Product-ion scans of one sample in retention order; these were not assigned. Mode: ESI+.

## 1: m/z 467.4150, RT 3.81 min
<pre>
1) 423.147|999
2) 448.240|524
3) 436.501|258
4) 449.096|219
5) 215.053|169
6) 433.233|143
7) 379.164|142
8) 451.170|132
9) 347.923|115
10) 450.151|112
11) 405.177|110
12) 213.115|98
13) 447.137|95
14) 234.147|92
</pre>

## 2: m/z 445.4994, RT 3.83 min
<pre>
1) 133.065|999
2) 357.164|865
3) 177.041|571
4) 251.114|539
5) 145.094|525
6) 401.172|493
7) 239.082|461
8) 189.050|460
9) 295.121|420
10) 207.064|388
11) 215.084|356
12) 339.112|340
13) 195.105|274
14) 163.033|218
</pre>

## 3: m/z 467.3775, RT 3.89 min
<pre>
1) 423.136|999
2) 430.005|173
3) 448.328|156
4) 424.161|128
5) 379.117|92
6) 405.070|89
7) 383.031|85
8) 372.782|75
9) 334.053|63
10) 449.991|58
11) 362.116|55
12) 449.152|53
13) 305.147|53
14) 296.961|44
</pre>

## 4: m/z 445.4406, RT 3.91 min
<pre>
1) 133.069|999
2) 401.173|775
3) 357.152|759
4) 251.102|714
5) 177.078|618
6) 145.116|586
7) 189.052|528
8) 239.113|516
9) 339.141|465
10) 215.085|442
11) 295.159|355
12) 195.097|303
13) 207.148|281
14) 233.080|246
</pre>

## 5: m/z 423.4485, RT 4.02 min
<pre>
1) 325.052|999
2) 407.271|407
3) 405.077|397
4) 156.085|345
5) 253.917|254
6) 317.044|230
7) 272.990|225
8) 291.256|216
9) 379.995|213
10) 391.173|208
11) 333.036|200
12) 404.214|200
13) 381.897|198
14) 170.037|189
</pre>

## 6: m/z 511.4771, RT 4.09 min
<pre>
1) 467.205|999
2) 492.231|504
3) 423.232|206
4) 361.166|142
5) 468.195|134
6) 493.089|134
7) 494.174|128
8) 449.144|127
9) 274.235|121
10) 229.064|103
11) 405.226|94
12) 317.177|86
13) 495.055|84
14) 379.198|79
</pre>

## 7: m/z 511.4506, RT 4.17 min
<pre>
1) 467.169|999
2) 450.240|442
3) 451.116|379
4) 405.239|345
5) 261.116|334
6) 469.103|330
7) 345.179|315
8) 424.272|294
9) 449.055|270
10) 468.082|247
11) 379.209|235
12) 285.053|225
13) 449.242|213
14) 364.803|172
</pre>

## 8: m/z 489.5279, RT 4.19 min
<pre>
1) 401.132|999
2) 445.175|999
3) 188.988|663
4) 177.130|636
5) 215.078|511
6) 471.224|497
7) 295.091|478
8) 251.070|474
9) 145.125|427
10) 383.186|370
11) 283.145|337
12) 220.990|326
13) 195.048|319
14) 239.066|317
</pre>

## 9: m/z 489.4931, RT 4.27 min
<pre>
1) 445.234|999
2) 401.165|869
3) 239.069|735
4) 295.149|730
5) 176.988|709
6) 215.085|704
7) 283.107|534
8) 383.173|527
9) 251.026|395
10) 471.112|372
11) 339.163|296
12) 265.142|272
13) 189.015|257
14) 446.171|204
</pre>

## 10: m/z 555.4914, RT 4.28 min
<pre>
1) 511.192|999
2) 535.252|583
3) 536.173|329
4) 512.171|234
5) 537.248|175
6) 449.147|150
7) 493.267|147
8) 467.142|127
9) 533.270|123
10) 509.270|120
11) 534.352|109
12) 405.141|79
13) 423.171|77
14) 301.099|71
</pre>

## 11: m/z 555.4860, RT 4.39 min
<pre>
1) 511.149|999
2) 537.170|667
3) 511.320|390
4) 449.140|276
5) 493.197|266
6) 455.272|254
7) 425.022|178
8) 513.369|137
9) 512.181|135
10) 501.148|127
11) 301.209|108
12) 424.150|103
13) 361.080|93
14) 377.022|90
</pre>

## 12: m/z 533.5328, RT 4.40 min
<pre>
1) 177.067|999
2) 489.165|919
3) 239.087|736
4) 215.072|688
5) 445.199|544
6) 446.174|391
7) 283.084|350
8) 251.041|329
9) 327.246|323
10) 294.992|312
11) 339.184|290
12) 515.219|274
13) 490.251|242
14) 221.061|219
</pre>

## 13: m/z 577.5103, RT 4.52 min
<pre>
1) 533.242|999
2) 283.109|846
3) 239.122|834
4) 177.066|813
5) 489.186|668
6) 445.169|435
7) 251.123|417
8) 327.217|415
9) 383.196|391
10) 215.112|380
11) 339.247|373
12) 295.103|347
13) 189.051|311
14) 220.817|245
</pre>

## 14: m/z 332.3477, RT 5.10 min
<pre>
1) 180.029|999
2) 296.148|915
3) 214.028|282
4) 314.063|278
5) 297.091|119
6) 196.016|105
7) 181.055|104
8) 313.810|66
9) 164.053|48
10) 148.959|44
11) 148.040|43
12) 198.031|42
13) 266.077|37
14) 313.057|35
</pre>

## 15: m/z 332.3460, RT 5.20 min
<pre>
1) 296.118|999
2) 297.115|177
3) 314.116|102
4) 180.053|77
5) 196.017|47
6) 213.995|42
7) 313.701|32
</pre>

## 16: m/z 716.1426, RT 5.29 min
<pre>
1) 384.110|999
2) 698.188|250
3) 354.115|231
4) 385.138|183
5) 680.145|170
6) 383.128|140
7) 699.201|120
8) 382.097|101
9) 681.099|81
10) 366.184|65
11) 355.142|62
12) 420.910|42
13) 685.151|40
14) 424.986|37
</pre>

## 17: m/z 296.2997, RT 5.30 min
<pre>
1) 184.030|999
2) 278.091|181
3) 212.013|155
4) 254.092|150
5) 170.041|127
6) 184.976|114
7) 198.045|109
8) 247.144|102
9) 196.010|96
10) 265.001|83
11) 111.096|74
12) 237.078|68
13) 201.929|61
14) 235.999|53
</pre>

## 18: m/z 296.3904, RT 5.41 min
<pre>
1) 184.016|999
2) 278.130|207
3) 211.986|151
4) 254.067|137
5) 236.047|116
6) 265.055|111
7) 247.149|95
8) 196.013|76
9) 170.015|76
10) 185.039|74
11) 197.988|72
12) 210.142|70
13) 277.175|69
14) 246.049|68
</pre>

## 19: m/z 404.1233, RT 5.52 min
<pre>
1) 286.034|999
2) 296.123|904
3) 196.019|510
4) 368.082|263
5) 314.098|226
6) 386.035|199
7) 357.094|187
8) 268.051|164
9) 297.115|162
10) 252.051|124
11) 287.030|118
12) 385.184|104
13) 278.146|95
14) 270.094|88
</pre>

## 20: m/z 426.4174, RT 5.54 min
<pre>
1) 279.987|999
2) 298.021|552
3) 408.123|507
4) 207.957|483
5) 390.135|354
6) 295.022|354
7) 334.048|269
8) 308.012|219
9) 292.080|203
10) 176.955|187
11) 266.031|185
12) 354.106|179
13) 276.997|142
14) 377.133|140
</pre>

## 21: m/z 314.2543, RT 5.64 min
<pre>
1) 214.025|999
2) 296.120|570
3) 182.021|362
4) 282.097|245
5) 297.099|140
6) 267.054|127
7) 167.026|73
8) 215.027|54
9) 185.012|37
10) 283.060|27
11) 238.035|26
12) 182.970|23
</pre>

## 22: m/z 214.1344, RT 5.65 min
<pre>
1) 181.986|999
2) 166.993|238
3) 185.012|117
4) 149.971|70
5) 183.009|58
6) 189.846|56
7) 150.866|26
8) 200.044|24
9) 153.928|21
</pre>

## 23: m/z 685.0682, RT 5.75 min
<pre>
1) 354.142|999
2) 666.275|500
3) 355.139|127
4) 667.264|121
5) 352.074|116
6) 338.154|106
7) 599.230|93
8) 454.887|87
9) 665.182|61
10) 548.984|59
11) 668.231|54
12) 324.155|54
13) 643.273|53
14) 565.157|51
</pre>

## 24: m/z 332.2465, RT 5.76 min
<pre>
1) 196.058|999
2) 314.094|895
3) 214.022|869
4) 300.108|446
5) 197.055|163
6) 294.076|127
7) 312.113|118
8) 296.099|115
9) 285.076|103
10) 164.032|96
11) 295.775|80
12) 295.073|80
13) 268.059|79
14) 182.082|76
</pre>

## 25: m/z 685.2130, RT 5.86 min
<pre>
1) 354.142|999
2) 355.106|170
3) 517.151|90
4) 517.665|55
</pre>

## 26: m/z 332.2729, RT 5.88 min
<pre>
1) 285.106|999
2) 286.125|327
3) 296.121|213
4) 216.063|142
5) 214.052|135
6) 267.085|131
7) 314.048|104
8) 287.155|45
9) 169.034|42
10) 313.371|37
11) 297.105|36
12) 216.994|23
13) 268.078|22
14) 313.005|21
</pre>

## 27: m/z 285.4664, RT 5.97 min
<pre>
1) 125.038|999
2) 184.983|883
3) 225.050|682
4) 207.042|645
5) 169.092|511
6) 154.061|475
7) 221.038|467
8) 129.016|438
9) 141.048|415
10) 142.994|220
11) 156.980|155
12) 153.019|142
13) 189.039|140
14) 122.014|117
</pre>

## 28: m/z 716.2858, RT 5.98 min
<pre>
1) 354.111|999
2) 482.008|881
3) 355.122|464
4) 384.126|225
5) 557.060|223
6) 383.122|217
7) 382.098|146
8) 311.020|140
9) 299.902|126
10) 327.203|124
11) 588.003|121
12) 494.015|118
13) 589.073|110
14) 553.072|105
</pre>

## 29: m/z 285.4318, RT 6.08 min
<pre>
1) 185.000|999
2) 125.007|719
3) 207.061|662
4) 225.086|560
5) 154.051|418
6) 168.996|357
7) 221.083|311
8) 128.978|244
9) 189.031|185
10) 179.045|182
11) 156.966|168
12) 141.088|156
13) 163.070|154
14) 109.018|133
</pre>

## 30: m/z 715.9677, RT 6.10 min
<pre>
1) 354.145|999
2) 355.119|878
3) 383.105|565
4) 382.137|480
5) 536.635|221
6) 384.096|173
7) 356.114|150
8) 537.098|66
9) 558.666|58
10) 587.070|56
11) 379.076|46
12) 481.930|34
13) 339.098|24
14) 559.107|23
</pre>

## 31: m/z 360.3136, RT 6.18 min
<pre>
1) 242.026|999
2) 342.041|809
3) 324.098|186
4) 196.025|184
5) 224.011|115
6) 243.038|115
7) 296.124|91
8) 167.041|81
9) 185.007|64
10) 343.012|60
11) 226.019|59
12) 323.746|57
13) 259.076|55
14) 325.023|50
</pre>

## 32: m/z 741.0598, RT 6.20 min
<pre>
1) 382.100|999
2) 396.122|650
3) 368.163|164
4) 410.160|139
5) 677.136|135
6) 562.141|123
7) 380.111|107
8) 394.214|106
9) 408.091|103
10) 721.222|95
11) 723.194|89
12) 334.099|81
13) 675.026|80
14) 710.101|72
</pre>

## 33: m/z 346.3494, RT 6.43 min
<pre>
1) 314.161|999
2) 328.105|987
3) 296.111|495
4) 329.119|200
5) 228.106|186
6) 315.109|178
7) 280.118|127
8) 196.047|116
9) 233.137|84
10) 297.133|69
11) 315.776|42
12) 166.053|39
13) 198.098|37
14) 210.029|34
</pre>

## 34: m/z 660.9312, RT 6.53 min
<pre>
1) 368.135|999
2) 623.132|576
3) 540.978|431
4) 413.920|426
5) 412.949|401
6) 627.072|270
7) 495.996|266
8) 316.087|257
9) 641.033|214
10) 597.119|213
11) 357.174|201
12) 624.126|170
13) 571.040|155
14) 625.105|154
</pre>

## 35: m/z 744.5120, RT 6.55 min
<pre>
1) 368.148|999
2) 398.138|828
3) 396.145|609
4) 397.125|597
5) 369.154|270
6) 337.105|190
7) 399.120|126
8) 336.109|121
9) 412.110|90
10) 711.210|60
11) 712.169|58
12) 370.169|58
13) 338.114|52
14) 652.072|51
</pre>

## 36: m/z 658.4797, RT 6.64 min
<pre>
1) 639.168|999
2) 623.148|902
3) 641.190|820
4) 592.193|678
5) 605.124|676
6) 625.143|616
7) 523.105|510
8) 525.151|471
9) 595.105|401
10) 626.185|313
11) 577.288|285
12) 608.052|283
13) 639.984|273
14) 593.232|242
</pre>

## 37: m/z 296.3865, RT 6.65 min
<pre>
1) 184.039|999
2) 278.088|386
3) 277.218|264
4) 254.159|187
5) 197.115|130
6) 185.087|106
7) 212.074|103
8) 198.050|86
9) 252.148|72
10) 170.015|69
11) 196.060|64
12) 135.055|61
13) 221.986|57
14) 205.011|50
</pre>

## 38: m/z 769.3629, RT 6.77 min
<pre>
1) 753.354|999
2) 474.134|423
3) 336.065|336
4) 707.115|329
5) 424.092|183
6) 709.217|160
7) 750.231|151
8) 733.163|150
9) 440.138|149
10) 473.122|139
11) 380.162|135
12) 472.017|135
13) 749.401|121
14) 705.142|114
</pre>

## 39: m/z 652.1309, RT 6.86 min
<pre>
1) 524.985|999
2) 383.140|620
3) 323.937|357
4) 354.032|276
5) 506.995|258
6) 384.067|230
7) 367.873|205
8) 352.937|194
9) 352.015|176
10) 604.195|168
11) 619.227|160
12) 296.956|156
13) 523.964|135
14) 396.893|130
</pre>

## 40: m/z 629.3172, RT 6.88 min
<pre>
1) 611.216|999
2) 564.234|559
3) 535.205|268
4) 612.185|246
5) 593.173|191
6) 582.159|156
7) 565.195|150
8) 493.146|135
9) 296.128|128
10) 511.179|115
11) 280.096|88
12) 478.113|86
13) 325.149|68
14) 592.751|63
</pre>

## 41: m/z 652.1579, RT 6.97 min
<pre>
1) 524.988|999
2) 383.157|830
3) 620.255|715
4) 354.086|579
5) 619.248|515
6) 384.002|448
7) 311.021|427
8) 320.046|424
9) 337.053|408
10) 387.082|390
11) 322.098|388
12) 385.119|356
13) 386.066|352
14) 353.284|335
</pre>

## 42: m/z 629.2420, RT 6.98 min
<pre>
1) 611.215|999
2) 314.128|776
3) 564.205|670
4) 609.107|471
5) 612.240|331
6) 296.126|293
7) 563.213|291
8) 535.206|274
9) 582.155|266
10) 310.120|224
11) 610.139|219
12) 593.175|212
13) 565.245|211
14) 581.223|193
</pre>

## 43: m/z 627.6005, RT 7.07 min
<pre>
1) 563.159|999
2) 609.058|883
3) 314.113|832
4) 581.160|489
5) 280.060|473
6) 312.074|469
7) 509.170|434
8) 564.132|383
9) 532.180|373
10) 296.127|363
11) 609.289|359
12) 446.182|347
13) 493.200|335
14) 491.106|316
</pre>

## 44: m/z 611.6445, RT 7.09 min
<pre>
1) 493.106|999
2) 511.123|788
3) 437.153|734
4) 593.209|632
5) 479.206|469
6) 475.192|305
7) 446.151|305
8) 564.144|288
9) 480.182|207
10) 443.156|202
11) 280.024|200
12) 563.186|182
13) 345.946|179
14) 325.114|179
</pre>

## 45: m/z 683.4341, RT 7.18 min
<pre>
1) 322.099|999
2) 292.099|648
3) 354.123|334
4) 653.243|160
5) 293.066|129
6) 323.069|123
7) 665.362|67
8) 500.582|59
9) 355.117|58
10) 352.115|55
11) 384.112|51
12) 654.322|45
13) 621.125|39
14) 454.086|22
</pre>

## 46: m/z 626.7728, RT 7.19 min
<pre>
1) 296.113|999
2) 234.091|659
3) 264.103|497
4) 278.078|394
5) 476.136|369
6) 346.055|299
7) 607.227|236
8) 348.122|234
9) 477.119|177
10) 314.104|164
11) 280.097|162
12) 295.093|146
13) 297.179|143
14) 265.108|140
</pre>

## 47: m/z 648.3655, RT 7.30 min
<pre>
1) 391.950|999
2) 334.966|234
3) 392.943|205
4) 333.906|135
5) 364.959|133
6) 311.899|80
7) 362.985|60
8) 415.008|60
9) 321.921|59
10) 361.873|58
11) 293.952|57
12) 365.971|44
13) 331.913|40
14) 498.596|39
</pre>

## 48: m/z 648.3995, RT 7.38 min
<pre>
1) 391.962|999
2) 334.973|258
3) 392.963|253
4) 364.966|150
5) 333.943|92
6) 362.906|89
7) 520.002|85
8) 361.945|77
9) 389.975|59
10) 335.979|49
11) 310.863|46
12) 333.019|42
13) 488.986|38
14) 365.922|38
</pre>

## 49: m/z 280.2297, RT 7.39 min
<pre>
1) 180.049|999
2) 182.068|122
3) 153.070|106
4) 181.046|71
5) 147.989|36
6) 262.045|30
7) 120.051|29
8) 252.123|28
9) 154.038|26
10) 123.061|24
11) 248.106|21
12) 249.126|21
</pre>

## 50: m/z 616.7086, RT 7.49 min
<pre>
1) 320.101|999
2) 466.144|219
3) 321.097|139
4) 290.089|106
5) 466.663|67
6) 465.710|31
7) 467.684|27
</pre>

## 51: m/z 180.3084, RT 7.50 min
<pre>
1) 148.101|999
2) 120.014|637
3) 152.905|252
4) 153.054|164
</pre>

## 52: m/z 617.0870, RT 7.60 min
<pre>
1) 320.123|999
2) 321.101|167
3) 290.114|115
4) 466.700|53
5) 466.143|52
</pre>

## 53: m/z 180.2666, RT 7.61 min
<pre>
1) 120.080|999
2) 153.016|481
3) 148.005|234
4) 150.116|189
5) 152.022|93
6) 165.991|68
7) 121.053|63
8) 123.146|27
</pre>

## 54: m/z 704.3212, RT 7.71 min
<pre>
1) 339.135|999
2) 298.165|276
3) 321.174|240
4) 280.136|232
5) 568.196|215
6) 407.165|192
7) 567.896|158
8) 357.083|150
9) 404.953|139
10) 666.144|137
11) 325.126|133
12) 406.180|133
13) 684.259|123
14) 668.147|121
</pre>

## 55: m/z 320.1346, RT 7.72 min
<pre>
1) 290.103|999
2) 287.059|623
3) 159.963|355
4) 288.103|216
5) 161.993|212
6) 300.018|192
7) 190.043|159
8) 291.153|129
9) 259.067|123
10) 161.020|101
11) 270.054|74
12) 242.073|73
13) 177.949|67
14) 272.139|64
</pre>

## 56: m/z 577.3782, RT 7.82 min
<pre>
1) 280.098|999
2) 459.168|747
3) 559.144|570
4) 279.824|346
5) 180.023|315
6) 196.060|212
7) 541.195|204
8) 281.067|179
9) 427.140|169
10) 460.131|150
11) 560.172|140
12) 429.171|128
13) 527.205|115
14) 443.177|102
</pre>

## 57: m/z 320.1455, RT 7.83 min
<pre>
1) 189.983|999
2) 290.107|686
3) 272.132|215
4) 289.079|182
5) 161.985|129
6) 291.080|90
7) 190.964|85
8) 273.060|31
</pre>

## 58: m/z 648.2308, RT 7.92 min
<pre>
1) 350.146|999
2) 391.943|454
3) 351.143|133
4) 392.924|107
5) 334.883|77
6) 617.148|55
7) 352.100|54
8) 320.091|49
9) 365.010|48
10) 361.902|44
11) 629.191|36
12) 519.092|34
13) 333.906|33
14) 388.998|33
</pre>

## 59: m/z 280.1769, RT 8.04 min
<pre>
1) 180.020|999
2) 182.042|108
3) 153.033|100
4) 148.076|46
5) 181.003|44
6) 248.130|37
7) 120.048|35
8) 249.122|34
9) 150.006|31
10) 252.130|29
11) 154.097|22
</pre>

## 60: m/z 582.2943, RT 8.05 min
<pre>
1) 564.184|999
2) 466.171|879
3) 446.129|708
4) 464.165|627
5) 563.341|410
6) 546.201|409
7) 448.150|374
8) 563.010|268
9) 447.189|255
10) 432.145|219
11) 515.237|215
12) 565.250|211
13) 415.108|197
14) 396.054|189
</pre>

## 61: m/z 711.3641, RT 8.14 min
<pre>
1) 382.113|999
2) 380.131|630
3) 292.162|585
4) 322.065|574
5) 665.193|523
6) 350.075|443
7) 254.038|281
8) 236.010|237
9) 333.016|224
10) 348.177|182
11) 336.147|180
12) 354.073|176
13) 306.152|175
14) 381.086|173
</pre>

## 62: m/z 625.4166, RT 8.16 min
<pre>
1) 589.159|999
2) 279.072|755
3) 280.080|198
4) 590.199|167
5) 296.083|144
6) 354.093|126
7) 223.082|110
8) 588.721|96
9) 525.137|93
10) 588.353|92
11) 606.965|82
12) 607.200|77
13) 224.114|64
14) 593.169|62
</pre>

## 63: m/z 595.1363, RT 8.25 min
<pre>
1) 328.161|999
2) 577.205|975
3) 559.235|886
4) 541.240|877
5) 477.145|661
6) 280.095|414
7) 413.122|322
8) 459.153|278
9) 578.244|255
10) 513.216|255
11) 281.101|195
12) 441.158|191
13) 523.236|176
14) 461.205|168
</pre>

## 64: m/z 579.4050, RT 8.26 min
<pre>
1) 561.210|999
2) 312.121|919
3) 479.179|469
4) 461.106|311
5) 287.001|203
6) 562.234|179
7) 549.209|165
8) 250.086|160
9) 313.070|156
10) 462.108|150
11) 443.161|144
12) 463.186|144
13) 560.038|128
14) 415.213|116
</pre>

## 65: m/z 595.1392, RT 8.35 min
<pre>
1) 281.149|999
2) 577.234|370
3) 578.214|133
4) 282.047|113
5) 575.176|100
6) 576.158|98
7) 280.045|86
8) 448.182|85
9) 320.116|82
10) 263.147|80
11) 477.153|69
12) 558.160|65
13) 328.120|59
14) 559.323|58
</pre>

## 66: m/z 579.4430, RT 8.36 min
<pre>
1) 561.140|999
2) 280.079|629
3) 499.254|607
4) 461.140|519
5) 562.170|497
6) 312.101|491
7) 298.106|388
8) 560.196|350
9) 563.305|262
10) 561.340|229
11) 462.152|219
12) 463.016|216
13) 479.202|216
14) 444.182|203
</pre>

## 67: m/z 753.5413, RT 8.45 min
<pre>
1) 406.175|999
2) 388.157|411
3) 735.178|316
4) 357.171|164
5) 288.064|159
6) 356.201|144
7) 377.193|118
8) 407.192|94
9) 422.232|91
10) 736.232|87
11) 389.195|80
12) 262.088|67
13) 257.117|65
14) 378.225|65
</pre>

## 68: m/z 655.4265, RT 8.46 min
<pre>
1) 525.187|999
2) 507.138|455
3) 605.121|379
4) 637.157|328
5) 555.147|318
6) 526.095|317
7) 537.139|307
8) 508.161|286
9) 308.120|270
10) 623.152|233
11) 607.145|164
12) 638.219|160
13) 606.151|107
14) 352.103|92
</pre>

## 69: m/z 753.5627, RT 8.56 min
<pre>
1) 406.172|999
2) 388.177|416
3) 407.147|151
4) 693.198|147
5) 357.195|144
6) 288.095|116
7) 377.135|104
8) 389.170|87
9) 378.206|85
10) 356.169|76
11) 296.166|73
12) 256.045|70
13) 257.065|66
14) 214.002|63
</pre>

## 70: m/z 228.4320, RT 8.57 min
<pre>
1) 183.006|999
2) 167.991|516
3) 178.080|358
4) 191.111|256
5) 189.851|210
6) 209.240|184
7) 167.147|174
8) 164.022|127
9) 192.022|101
10) 173.083|100
11) 107.115|84
12) 196.115|70
13) 171.208|57
14) 114.051|44
</pre>

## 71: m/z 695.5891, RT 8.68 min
<pre>
1) 353.204|999
2) 649.185|468
3) 366.133|297
4) 369.062|223
5) 575.169|209
6) 398.071|181
7) 371.091|178
8) 505.142|178
9) 399.041|175
10) 678.255|168
11) 677.333|118
12) 338.165|117
13) 633.315|113
14) 634.146|108
</pre>

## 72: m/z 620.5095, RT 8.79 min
<pre>
1) 307.159|999
2) 279.135|334
3) 308.149|118
4) 474.131|116
5) 346.179|108
6) 289.168|102
7) 364.163|97
8) 280.115|79
9) 456.119|73
10) 309.150|71
11) 590.082|66
12) 499.213|64
13) 584.265|64
14) 446.188|64
</pre>

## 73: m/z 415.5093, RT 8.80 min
<pre>
1) 119.091|999
2) 133.018|326
3) 295.081|311
4) 397.203|129
5) 120.098|114
6) 279.100|83
7) 127.067|81
8) 398.252|78
9) 151.074|69
10) 247.083|66
11) 115.107|60
12) 365.964|47
13) 258.242|43
14) 276.921|42
</pre>

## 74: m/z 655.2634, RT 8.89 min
<pre>
1) 525.176|999
2) 507.133|578
3) 623.154|487
4) 537.143|354
5) 555.146|314
6) 526.160|295
7) 605.146|178
8) 508.162|148
9) 637.114|125
10) 606.149|114
11) 624.201|110
12) 556.142|80
13) 493.135|65
14) 538.201|63
</pre>

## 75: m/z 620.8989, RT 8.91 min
<pre>
1) 307.156|999
2) 309.154|432
3) 281.130|255
4) 603.212|152
5) 308.123|139
6) 364.109|132
7) 604.225|84
8) 279.102|84
9) 348.154|60
10) 291.157|55
11) 306.132|50
12) 589.201|48
13) 305.126|45
14) 586.325|42
</pre>

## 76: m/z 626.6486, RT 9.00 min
<pre>
1) 328.138|999
2) 593.201|183
3) 266.130|154
4) 575.153|116
5) 608.148|107
6) 594.252|77
7) 248.170|56
8) 594.835|54
9) 576.224|51
10) 329.190|50
11) 310.124|31
12) 228.058|28
13) 577.218|26
14) 609.107|23
</pre>

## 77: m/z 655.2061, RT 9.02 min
<pre>
1) 525.152|999
2) 507.100|884
3) 637.150|868
4) 636.136|580
5) 555.104|511
6) 621.263|501
7) 537.114|404
8) 594.162|404
9) 622.314|355
10) 341.069|308
11) 296.051|303
12) 526.156|257
13) 508.150|250
14) 638.046|240
</pre>

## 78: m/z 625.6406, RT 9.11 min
<pre>
1) 311.199|999
2) 310.155|945
3) 608.204|849
4) 593.203|825
5) 607.097|817
6) 575.227|775
7) 266.120|700
8) 607.398|627
9) 295.160|616
10) 309.132|566
11) 277.179|545
12) 312.079|508
13) 328.180|506
14) 606.213|436
</pre>

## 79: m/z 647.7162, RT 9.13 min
<pre>
1) 335.201|999
2) 333.193|591
3) 619.199|501
4) 317.177|171
5) 336.170|129
6) 334.180|113
7) 391.924|74
8) 630.260|72
9) 487.063|57
10) 350.147|53
11) 631.292|46
12) 601.158|45
13) 629.278|43
14) 318.220|37
</pre>

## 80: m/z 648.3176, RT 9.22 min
<pre>
1) 391.950|999
2) 392.917|369
3) 334.978|263
4) 364.966|181
5) 333.205|146
6) 362.975|128
7) 361.929|113
8) 333.924|112
9) 389.960|64
10) 360.903|61
11) 619.144|60
12) 322.014|57
13) 310.889|52
14) 489.066|51
</pre>

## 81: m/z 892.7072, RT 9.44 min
<pre>
1) 730.332|999
2) 874.411|503
3) 856.401|489
4) 872.381|382
5) 593.211|362
6) 873.446|348
7) 858.363|292
8) 774.307|251
9) 756.263|250
10) 855.323|243
11) 859.356|242
12) 738.239|191
13) 822.285|180
14) 594.256|162
</pre>

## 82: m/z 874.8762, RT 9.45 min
<pre>
1) 549.212|999
2) 856.407|833
3) 730.254|453
4) 756.370|246
5) 838.337|227
6) 550.203|214
7) 575.223|196
8) 842.372|195
9) 839.369|194
10) 857.340|192
11) 757.326|182
12) 731.343|168
13) 628.218|153
14) 843.444|145
</pre>

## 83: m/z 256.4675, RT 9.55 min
<pre>
1) 219.205|999
2) 237.206|903
3) 238.199|331
4) 236.210|166
5) 143.117|144
6) 157.038|135
7) 135.092|115
8) 123.160|99
9) 163.178|96
10) 154.168|80
11) 167.118|75
12) 149.131|73
13) 150.043|62
14) 181.146|61
</pre>

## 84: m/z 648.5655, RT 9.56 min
<pre>
1) 335.180|999
2) 307.112|171
3) 336.176|171
4) 337.218|122
5) 391.911|80
6) 374.238|61
7) 631.303|40
8) 317.219|33
9) 617.235|31
10) 478.238|30
11) 334.171|27
12) 620.204|27
13) 364.087|26
14) 618.235|26
</pre>

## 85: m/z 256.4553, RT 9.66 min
<pre>
1) 237.135|999
2) 213.162|339
3) 219.159|301
4) 201.116|278
5) 187.114|161
6) 155.100|154
7) 183.198|154
8) 199.174|151
9) 237.991|109
10) 125.012|87
11) 145.084|85
12) 188.990|80
13) 207.084|78
14) 244.960|72
</pre>

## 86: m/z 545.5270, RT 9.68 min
<pre>
1) 471.062|999
2) 529.089|722
3) 487.061|597
4) 502.066|550
5) 429.058|308
6) 472.035|266
7) 470.021|224
8) 503.077|203
9) 459.060|201
10) 460.042|110
11) 430.087|96
12) 473.008|80
13) 488.098|77
14) 527.318|56
</pre>

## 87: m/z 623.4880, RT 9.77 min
<pre>
1) 423.155|999
2) 495.201|665
3) 569.194|537
4) 551.158|504
5) 369.137|378
6) 477.232|361
7) 309.128|341
8) 311.192|225
9) 423.468|190
10) 296.138|188
11) 441.181|132
12) 400.053|111
13) 552.237|104
14) 405.104|103
</pre>

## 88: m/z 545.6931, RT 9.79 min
<pre>
1) 527.322|999
2) 528.330|436
3) 529.104|263
4) 502.043|181
5) 487.139|177
6) 471.064|172
7) 472.077|115
8) 483.118|94
9) 515.266|89
10) 470.055|86
11) 503.153|63
12) 529.353|61
13) 514.334|61
14) 290.097|58
</pre>

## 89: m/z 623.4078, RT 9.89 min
<pre>
1) 621.359|999
2) 309.213|330
3) 349.111|165
4) 469.117|101
5) 293.133|97
6) 606.304|65
7) 423.172|62
8) 604.267|61
9) 310.222|61
10) 275.175|60
11) 419.170|52
12) 311.175|50
13) 336.112|48
14) 495.266|45
</pre>

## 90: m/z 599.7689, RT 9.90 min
<pre>
1) 459.318|999
2) 555.139|631
3) 583.421|602
4) 556.181|594
5) 580.272|519
6) 498.194|474
7) 511.171|450
8) 582.389|410
9) 272.986|353
10) 571.079|290
11) 311.144|276
12) 329.053|268
13) 537.817|248
14) 401.160|239
</pre>

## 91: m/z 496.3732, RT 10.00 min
<pre>
1) 296.127|999
2) 314.090|126
3) 297.089|121
</pre>

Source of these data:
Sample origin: Fungi
Mass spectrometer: amaZon X
Preparation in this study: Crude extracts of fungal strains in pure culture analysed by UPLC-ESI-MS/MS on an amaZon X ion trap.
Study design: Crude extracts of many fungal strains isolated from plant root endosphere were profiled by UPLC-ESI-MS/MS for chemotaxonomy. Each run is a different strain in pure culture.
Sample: setting: root endosphere isolate; material: crude extract of pure fungal culture; method: UPLC-ESI-MS/MS, amaZon X
Title: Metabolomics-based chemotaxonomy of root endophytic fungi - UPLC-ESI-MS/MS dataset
